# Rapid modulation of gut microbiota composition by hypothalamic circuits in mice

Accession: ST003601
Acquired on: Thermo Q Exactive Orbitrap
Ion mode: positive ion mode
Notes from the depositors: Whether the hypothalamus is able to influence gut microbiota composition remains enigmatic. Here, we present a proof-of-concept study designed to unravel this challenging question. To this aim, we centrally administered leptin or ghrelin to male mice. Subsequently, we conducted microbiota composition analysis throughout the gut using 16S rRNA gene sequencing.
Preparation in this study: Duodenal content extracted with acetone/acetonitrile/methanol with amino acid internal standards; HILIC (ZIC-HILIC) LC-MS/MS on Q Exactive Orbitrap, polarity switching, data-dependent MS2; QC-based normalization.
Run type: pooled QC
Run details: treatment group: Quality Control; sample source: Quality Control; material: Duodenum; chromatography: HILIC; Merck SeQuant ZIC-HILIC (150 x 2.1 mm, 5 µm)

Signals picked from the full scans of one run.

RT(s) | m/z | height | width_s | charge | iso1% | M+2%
209 | 100.0757 | 1.3e6 | 68 | - | - | -
209 | 423.1978 | 1.1e6 | 16 | 1 | 18 | 8
209 | 240.0356 | 5.6e5 | 20 | - | - | -
209 | 486.2330 | 3.6e5 | 16 | 1 | 27 | -
209 | 283.1033 | 3.5e5 | 13 | - | - | -
209 | 190.0709 | 3.4e5 | 13 | - | - | -
209 | 210.1488 | 2.6e5 | 13 | - | - | -
209 | 176.0375 | 1.4e5 | 23 | - | - | -
209 | 428.3519 | 8.6e4 | 13 | - | - | -
209 | 716.5210 | 8.4e4 | 29 | - | - | -
209 | 208.1332 | 2.7e4 | 36 | - | - | -
209 | 175.1310 | 2.6e4 | 29 | - | - | -
213 | 104.0528 | 2.5e5 | 16 | - | - | -
213 | 240.1592 | 1.1e5 | 16 | - | - | -
213 | 148.0603 | 9.2e4 | 13 | - | - | -
213 | 447.2267 | 4.4e4 | 39 | - | - | -
213 | 373.2078 | 4.3e4 | 52 | - | - | -
213 | 463.2517 | 4.3e4 | 26 | - | - | -
216 | 366.3362 | 1.2e6 | 10 | - | - | -
216 | 368.3519 | 9.4e5 | 13 | 1 | 24 | -
216 | 370.3676 | 3.7e5 | 13 | - | - | -
216 | 272.1237 | 2.6e5 | 13 | - | - | -
216 | 232.1807 | 2.1e5 | 20 | - | - | -
216 | 228.1957 | 2.0e5 | 36 | - | - | -
216 | 126.0662 | 1.5e5 | 16 | - | - | -
216 | 256.2996 | 7.4e4 | 16 | - | - | -
216 | 486.2922 | 6.6e4 | 20 | - | - | -
216 | 207.1855 | 6.3e4 | 16 | - | - | -
216 | 162.1277 | 6.0e4 | 13 | - | - | -
216 | 244.1290 | 4.8e4 | 20 | - | - | -
216 | 503.3012 | 3.8e4 | 36 | - | - | -
216 | 150.0552 | 3.6e4 | 88 | - | - | -
216 | 203.1390 | 3.4e4 | 52 | - | - | -
216 | 413.2386 | 3.0e4 | 16 | - | - | -
219 | 228.2684 | 1.3e6 | 20 | 1 | 15 | -
219 | 74.0964 | 1.1e6 | 46 | - | - | -
219 | 353.0831 | 8.5e5 | 16 | 1 | 13 | -
219 | 482.2932 | 5.7e5 | 49 | 1 | 29 | -
219 | 180.1382 | 5.5e5 | 16 | 1 | 15 | -
219 | 60.0447 | 3.9e5 | 46 | - | - | -
219 | 690.5061 | 2.9e5 | 33 | 1 | 39 | 11
219 | 140.0706 | 2.7e5 | 13 | - | - | -
219 | 320.2943 | 2.4e5 | 13 | - | - | -
219 | 718.5376 | 2.2e5 | 36 | 1 | 43 | 15
219 | 256.2632 | 2.1e5 | 13 | - | - | -
219 | 367.2375 | 2.0e5 | 13 | - | - | -
219 | 454.2658 | 1.9e5 | 16 | - | - | -
219 | 358.3311 | 1.7e5 | 20 | 1 | 23 | -
219 | 343.1971 | 1.6e5 | 16 | - | - | -
219 | 331.1608 | 1.2e5 | 16 | - | - | -
219 | 148.0478 | 1.2e5 | 13 | - | - | -
219 | 393.1514 | 8.7e4 | 13 | - | - | -
219 | 512.2674 | 7.6e4 | 13 | - | - | -
219 | 302.1706 | 7.4e4 | 39 | - | - | -
219 | 294.2272 | 6.3e4 | 72 | - | - | -
219 | 147.9837 | 6.0e4 | 33 | - | - | -
219 | 759.4340 | 5.8e4 | 13 | - | - | -
219 | 220.1695 | 5.1e4 | 20 | - | - | -
219 | 108.0808 | 4.2e4 | 62 | - | - | -
219 | 276.1011 | 3.5e4 | 26 | - | - | -
219 | 513.3000 | 3.0e4 | 23 | - | - | -
219 | 127.0502 | 2.9e4 | 52 | - | - | -
219 | 117.1022 | 2.8e4 | 62 | - | - | -
219 | 86.0712 | 2.4e4 | 39 | - | - | -
222 | 464.2821 | 7.2e5 | 49 | 1 | 26 | -
222 | 234.0793 | 6.5e5 | 16 | - | - | -
222 | 647.3389 | 5.7e5 | 13 | 1 | 36 | 10
222 | 125.0961 | 4.8e5 | 16 | 1 | 7 | -
222 | 83.0578 | 4.4e5 | 29 | - | - | -
222 | 131.0161 | 2.9e5 | 13 | - | - | -
222 | 115.0502 | 2.9e5 | 13 | - | - | -
222 | 257.1129 | 2.6e5 | 13 | - | - | -
222 | 154.1226 | 2.5e5 | 16 | - | - | -
222 | 651.3463 | 1.2e5 | 13 | - | - | -
222 | 151.0464 | 1.1e5 | 13 | - | - | -
222 | 251.1058 | 8.5e4 | 13 | - | - | -
222 | 102.0372 | 7.2e4 | 13 | - | - | -
222 | 387.2233 | 7.0e4 | 26 | - | - | -
222 | 189.0691 | 6.9e4 | 13 | - | - | -
222 | 149.0401 | 6.5e4 | 16 | - | - | -
222 | 154.0610 | 6.4e4 | 20 | - | - | -
222 | 193.1699 | 6.0e4 | 16 | - | - | -
222 | 105.9534 | 5.3e4 | 39 | - | - | -
222 | 167.1179 | 3.4e4 | 62 | - | - | -
222 | 138.0549 | 2.8e4 | 20 | - | - | -
222 | 164.1069 | 2.3e4 | 43 | - | - | -
226 | 428.3884 | 7.8e5 | 13 | 1 | 36 | -
226 | 306.1115 | 2.3e5 | 20 | - | - | -
226 | 152.1069 | 2.2e5 | 23 | - | - | -
226 | 110.0601 | 7.8e4 | 20 | - | - | -
226 | 140.1070 | 3.5e4 | 49 | - | - | -
226 | 442.2659 | 3.1e4 | 30 | - | - | -
229 | 414.3727 | 6.9e5 | 13 | 1 | 31 | -
229 | 221.1105 | 5.2e5 | 13 | - | - | -
229 | 230.2477 | 2.9e5 | 13 | - | - | -
229 | 194.1175 | 2.4e5 | 23 | - | - | -
229 | 426.3726 | 2.2e5 | 16 | 1 | 34 | -
229 | 446.2241 | 1.9e5 | 36 | - | - | -
229 | 144.1747 | 1.2e5 | 16 | - | - | -
229 | 316.1865 | 4.3e4 | 29 | - | - | -
229 | 522.2860 | 3.6e4 | 39 | - | - | -
229 | 83.0743 | 2.8e4 | 36 | - | - | -
229 | 75.0553 | 2.3e4 | 23 | - | - | -
232 | 289.2271 | 1.8e5 | 10 | - | - | -
232 | 286.1756 | 1.1e5 | 23 | - | - | -
232 | 412.3569 | 1.0e5 | 20 | - | - | -
232 | 428.3524 | 9.7e4 | 13 | - | - | -
232 | 402.1980 | 8.3e4 | 13 | - | - | -
232 | 498.3245 | 7.3e4 | 23 | - | - | -
232 | 442.2298 | 4.5e4 | 16 | - | - | -
232 | 440.2502 | 4.4e4 | 23 | - | - | -
232 | 129.3309 | 4.3e4 | 36 | - | - | -
235 | 430.4042 | 9.2e5 | 13 | 1 | 31 | -
235 | 326.2070 | 9.4e4 | 16 | - | - | -
235 | 196.1332 | 5.9e4 | 52 | - | - | -
235 | 238.1800 | 2.6e4 | 16 | - | - | -
235 | 316.1501 | 2.5e4 | 13 | - | - | -
239 | 416.3885 | 2.7e5 | 20 | - | - | -
239 | 403.1644 | 5.8e4 | 16 | - | - | -
239 | 196.1081 | 4.3e4 | 62 | - | - | -
239 | 371.1925 | 3.3e4 | 13 | - | - | -
239 | 517.3819 | 3.2e4 | 23 | - | - | -
242 | 175.1263 | 1.0e6 | 13 | - | - | -
242 | 83.0397 | 1.8e5 | 39 | - | - | -
242 | 580.2431 | 1.1e5 | 20 | 1 | 33 | -
242 | 545.2928 | 7.4e4 | 16 | - | - | -
242 | 414.2343 | 5.6e4 | 20 | - | - | -
242 | 562.3196 | 5.0e4 | 20 | - | - | -
242 | 211.1077 | 4.9e4 | 23 | - | - | -
242 | 373.3503 | 4.6e4 | 16 | - | - | -
242 | 534.3573 | 4.3e4 | 26 | - | - | -
242 | 179.1542 | 3.2e4 | 20 | - | - | -
242 | 224.1073 | 3.2e4 | 26 | - | - | -
242 | 135.0791 | 2.6e4 | 36 | - | - | -
242 | 164.1434 | 2.4e4 | 16 | - | - | -
245 | 226.1226 | 7.1e5 | 10 | - | - | -
245 | 496.2718 | 3.7e5 | 20 | 1 | 29 | -
245 | 155.1541 | 2.5e5 | 13 | - | - | -
245 | 531.3511 | 8.4e4 | 13 | - | - | -
245 | 661.3185 | 8.4e4 | 26 | 1 | 41 | -
245 | 601.3183 | 7.4e4 | 16 | - | - | -
245 | 167.0896 | 4.7e4 | 65 | - | - | -
245 | 144.1383 | 4.7e4 | 16 | - | - | -
245 | 218.1652 | 4.0e4 | 29 | - | - | -
245 | 213.1228 | 3.5e4 | 49 | - | - | -
245 | 526.2639 | 2.7e4 | 16 | - | - | -
245 | 176.1434 | 2.4e4 | 16 | - | - | -
249 | 122.0964 | 8.4e5 | 36 | 1 | 8 | -
249 | 514.2833 | 2.6e5 | 20 | 1 | 27 | -
249 | 222.1851 | 2.2e5 | 16 | - | - | -
249 | 181.0719 | 2.4e4 | 42 | - | - | -
252 | 173.1324 | 3.2e5 | 13 | - | - | -
252 | 180.1382 | 3.1e5 | 16 | - | - | -
252 | 186.2216 | 1.5e5 | 29 | - | - | -
252 | 134.0600 | 1.3e5 | 16 | - | - | -
252 | 227.1388 | 1.1e5 | 26 | - | - | -
252 | 165.1274 | 9.7e4 | 13 | - | - | -
252 | 86.0236 | 4.4e4 | 200 | - | - | -
252 | 329.1816 | 4.2e4 | 13 | - | - | -
252 | 478.2619 | 4.0e4 | 29 | - | - | -
252 | 272.2219 | 3.9e4 | 13 | - | - | -
252 | 95.0852 | 2.7e4 | 33 | - | - | -
252 | 345.2312 | 2.6e4 | 19 | - | - | -
255 | 312.1914 | 8.3e5 | 16 | 1 | 15 | -
255 | 534.3085 | 2.7e5 | 19 | 1 | 28 | -
255 | 498.2886 | 1.5e5 | 39 | 1 | 35 | -
255 | 104.0529 | 1.2e5 | 16 | - | - | -
255 | 375.1871 | 1.2e5 | 13 | - | - | -
255 | 215.1389 | 1.0e5 | 19 | - | - | -
255 | 229.1181 | 9.8e4 | 16 | - | - | -
255 | 326.1092 | 8.9e4 | 13 | - | - | -
255 | 387.1872 | 8.5e4 | 16 | - | - | -
255 | 513.3534 | 8.5e4 | 19 | - | - | -
255 | 247.1288 | 8.1e4 | 16 | - | - | -
255 | 432.4199 | 6.5e4 | 13 | - | - | -
255 | 142.1591 | 5.3e4 | 13 | - | - | -
255 | 788.5433 | 4.7e4 | 23 | - | - | -
255 | 138.0662 | 2.6e4 | 36 | - | - | -
255 | 156.1020 | 2.5e4 | 23 | - | - | -
258 | 129.1386 | 1.5e5 | 16 | - | - | -
258 | 261.1079 | 1.4e5 | 13 | - | - | -
258 | 226.1435 | 1.4e5 | 19 | - | - | -
258 | 496.3268 | 1.4e5 | 16 | 1 | 28 | -
258 | 513.2993 | 1.3e5 | 19 | - | - | -
258 | 219.0975 | 1.1e5 | 13 | - | - | -
258 | 359.1921 | 5.6e4 | 13 | - | - | -
258 | 188.1644 | 3.7e4 | 16 | - | - | -
258 | 214.1801 | 3.3e4 | 16 | - | - | -
258 | 143.1180 | 2.9e4 | 33 | - | - | -
262 | 188.2008 | 4.7e5 | 13 | - | - | -
262 | 155.1066 | 2.0e5 | 19 | - | - | -
262 | 792.5756 | 1.9e5 | 19 | 1 | 72 | -
262 | 144.0655 | 1.6e5 | 91 | - | - | -
262 | 83.0813 | 1.6e5 | 29 | - | - | -
262 | 320.1601 | 1.3e5 | 16 | - | - | -
262 | 781.3800 | 9.5e4 | 13 | - | - | -
262 | 191.1543 | 5.7e4 | 13 | - | - | -
262 | 239.1390 | 5.6e4 | 13 | - | - | -
262 | 244.1288 | 5.5e4 | 13 | - | - | -
262 | 204.1495 | 4.2e4 | 16 | - | - | -
